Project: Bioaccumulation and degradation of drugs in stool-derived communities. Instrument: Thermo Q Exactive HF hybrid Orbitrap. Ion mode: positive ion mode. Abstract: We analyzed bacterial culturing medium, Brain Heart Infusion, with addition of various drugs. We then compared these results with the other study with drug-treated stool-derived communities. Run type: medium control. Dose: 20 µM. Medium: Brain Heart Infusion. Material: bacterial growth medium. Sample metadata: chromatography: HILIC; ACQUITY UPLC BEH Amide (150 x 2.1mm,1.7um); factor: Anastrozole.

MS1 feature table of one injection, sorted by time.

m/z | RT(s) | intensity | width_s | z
87.1002 | 132 | 3.5e5 | 8 | -
115.0868 | 132 | 3.5e6 | 2 | -
251.1141 | 132 | 3.4e6 | 2 | -
185.1285 | 132 | 2.7e6 | 2 | 1
239.1390 | 132 | 2.3e6 | 2 | 1
271.1652 | 132 | 2.0e6 | 2 | 1
604.3453 | 132 | 1.8e6 | 2 | 1
240.1707 | 132 | 1.8e6 | 2 | -
461.3337 | 132 | 1.6e6 | 2 | -
236.1759 | 132 | 1.5e6 | 2 | -
346.2340 | 132 | 1.5e6 | 3 | -
209.1287 | 132 | 1.5e6 | 5 | -
335.1459 | 132 | 1.3e6 | 2 | -
88.0761 | 132 | 1.3e6 | 2 | -
140.0819 | 132 | 1.2e6 | 2 | -
268.1040 | 132 | 1.2e6 | 2 | -
547.2978 | 132 | 1.0e6 | 3 | 1
185.0921 | 132 | 8.3e5 | 2 | -
358.2085 | 132 | 8.3e5 | 2 | -
302.1709 | 132 | 7.6e5 | 3 | -
379.1977 | 132 | 7.6e5 | 2 | -
279.1011 | 132 | 6.7e5 | 2 | -
351.2024 | 132 | 6.6e5 | 2 | -
350.2075 | 132 | 6.4e5 | 3 | -
720.3817 | 132 | 6.2e5 | 3 | -
259.1289 | 132 | 6.1e5 | 4 | -
250.1188 | 132 | 5.9e5 | 3 | -
236.0589 | 132 | 5.4e5 | 3 | -
123.0555 | 132 | 5.4e5 | 3 | -
228.1347 | 132 | 4.6e5 | 2 | -
394.1769 | 132 | 4.1e5 | 2 | -
484.2764 | 132 | 4.0e5 | 2 | -
332.1821 | 132 | 3.7e5 | 2 | -
314.2075 | 132 | 3.6e5 | 2 | -
274.1398 | 132 | 3.6e5 | 3 | -
136.0758 | 132 | 3.5e5 | 10 | -
219.1339 | 132 | 3.3e5 | 3 | -
137.0459 | 132 | 3.3e5 | 3 | -
190.1075 | 132 | 3.2e5 | 4 | -
689.4349 | 133 | 2.4e6 | 3 | 1
404.1331 | 133 | 2.4e6 | 2 | -
358.1428 | 133 | 2.4e6 | 3 | 1
235.0748 | 133 | 2.1e6 | 3 | -
258.1338 | 133 | 9.3e5 | 3 | -
429.2349 | 133 | 8.9e5 | 2 | -
279.6679 | 133 | 6.5e5 | 2 | -
199.1079 | 133 | 6.3e5 | 5 | -
232.1291 | 133 | 5.9e5 | 4 | -
183.0765 | 133 | 5.4e5 | 2 | -
188.1394 | 133 | 3.9e5 | 2 | -
243.1341 | 133 | 3.4e5 | 7 | -
344.1818 | 133 | 2.8e6 | 2 | -
225.1236 | 133 | 1.3e6 | 5 | -
203.1293 | 133 | 1.2e6 | 2 | -
317.1819 | 133 | 1.0e6 | 3 | -
264.1450 | 133 | 7.2e5 | 5 | -
484.3130 | 133 | 6.6e5 | 3 | -
193.0972 | 133 | 5.9e5 | 2 | -
189.1235 | 133 | 4.9e5 | 4 | -
132.5722 | 133 | 4.6e5 | 2 | -
653.3396 | 133 | 3.9e5 | 4 | -
132.5753 | 133 | 3.2e5 | 2 | -
552.2798 | 133 | 3.2e5 | 2 | -
233.1034 | 133 | 2.0e6 | 2 | -
345.2212 | 133 | 1.4e6 | 3 | 2
162.0762 | 133 | 7.5e5 | 4 | -
232.1677 | 133 | 7.0e5 | 4 | -
291.1341 | 133 | 4.6e5 | 2 | -
483.2874 | 133 | 3.8e5 | 3 | 2
265.6525 | 133 | 3.7e5 | 2 | -
470.2616 | 133 | 3.5e5 | 3 | -
338.1824 | 134 | 2.0e6 | 2 | 1
419.2323 | 134 | 1.8e6 | 2 | 1
228.1232 | 134 | 7.7e5 | 2 | -
272.1240 | 134 | 5.3e5 | 3 | -
231.1059 | 134 | 4.5e5 | 3 | -
373.2448 | 134 | 3.4e5 | 5 | -
266.1139 | 134 | 3.3e5 | 3 | -
343.1878 | 134 | 3.7e6 | 2 | 1
711.0701 | 134 | 2.7e6 | 3 | -
63.5394 | 134 | 1.9e6 | 2 | -
709.0729 | 134 | 1.4e6 | 3 | -
279.0976 | 134 | 1.2e6 | 2 | -
329.1499 | 134 | 1.2e6 | 2 | -
474.2350 | 134 | 9.5e5 | 2 | 1
444.0569 | 134 | 4.1e5 | 2 | -
707.0762 | 134 | 3.6e5 | 2 | -
713.0673 | 135 | 3.4e6 | 3 | 1
132.0657 | 135 | 3.3e6 | 3 | -
146.0812 | 135 | 1.9e6 | 3 | -
717.0613 | 135 | 1.4e6 | 3 | -
719.0584 | 135 | 7.5e5 | 2 | -
229.0833 | 135 | 7.4e5 | 2 | -
334.1396 | 135 | 5.9e5 | 2 | -
226.1186 | 135 | 5.7e5 | 3 | -
338.0503 | 135 | 5.0e5 | 2 | -
499.0572 | 135 | 4.8e5 | 2 | -
446.0541 | 135 | 4.8e5 | 2 | -
340.0473 | 135 | 4.5e5 | 2 | -
501.0546 | 135 | 4.2e5 | 2 | -
